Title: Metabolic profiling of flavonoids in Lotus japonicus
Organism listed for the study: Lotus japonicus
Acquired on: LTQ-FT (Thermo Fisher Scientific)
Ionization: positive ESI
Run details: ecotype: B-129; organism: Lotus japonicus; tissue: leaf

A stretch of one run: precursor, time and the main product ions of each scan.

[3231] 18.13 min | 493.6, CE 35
[229.2,748]; [364.6,328]; [406.0,573]; [427.9,509]; [434.4,251]; [443.5,349]; [459.7,398]; [463.3,800]; [473.5,287]; [476.2,443]; [477.6,251]; [480.9,868]; [483.3,569]; [484.7,999]

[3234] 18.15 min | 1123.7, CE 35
[994.5,73]; [995.5,42]; [1037.6,37]; [1065.6,999]; [1066.6,591]; [1067.7,181]; [1095.7,32]; [1105.7,257]; [1106.7,140]; [1107.7,53]

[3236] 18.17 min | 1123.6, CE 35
[994.6,83]; [995.6,36]; [1037.7,37]; [1065.6,999]; [1066.7,609]; [1067.8,183]; [1095.6,34]; [1105.6,247]; [1106.7,141]; [1107.7,55]

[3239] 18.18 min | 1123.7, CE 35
[994.6,69]; [995.6,37]; [1065.6,999]; [1066.7,591]; [1067.7,188]; [1095.6,36]; [1105.7,214]; [1106.7,163]; [1107.8,62]

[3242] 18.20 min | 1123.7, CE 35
[994.7,70]; [995.6,47]; [1038.7,36]; [1065.7,999]; [1066.7,566]; [1067.6,195]; [1095.7,34]; [1105.7,245]; [1106.7,153]; [1107.7,57]

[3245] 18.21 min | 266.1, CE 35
[249.0,999]

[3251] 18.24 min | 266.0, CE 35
[249.0,999]

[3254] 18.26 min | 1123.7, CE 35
[994.5,74]; [995.7,35]; [1037.6,31]; [1065.6,999]; [1066.6,560]; [1067.7,204]; [1095.6,30]; [1105.6,239]; [1106.6,144]; [1107.7,53]

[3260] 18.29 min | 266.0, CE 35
[249.1,999]

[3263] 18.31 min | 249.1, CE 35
[101.1,56]; [115.0,327]; [117.0,126]; [173.0,999]; [174.1,48]; [175.0,69]; [231.0,53]

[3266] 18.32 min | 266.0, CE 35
[249.0,999]

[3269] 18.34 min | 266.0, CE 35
[249.1,999]
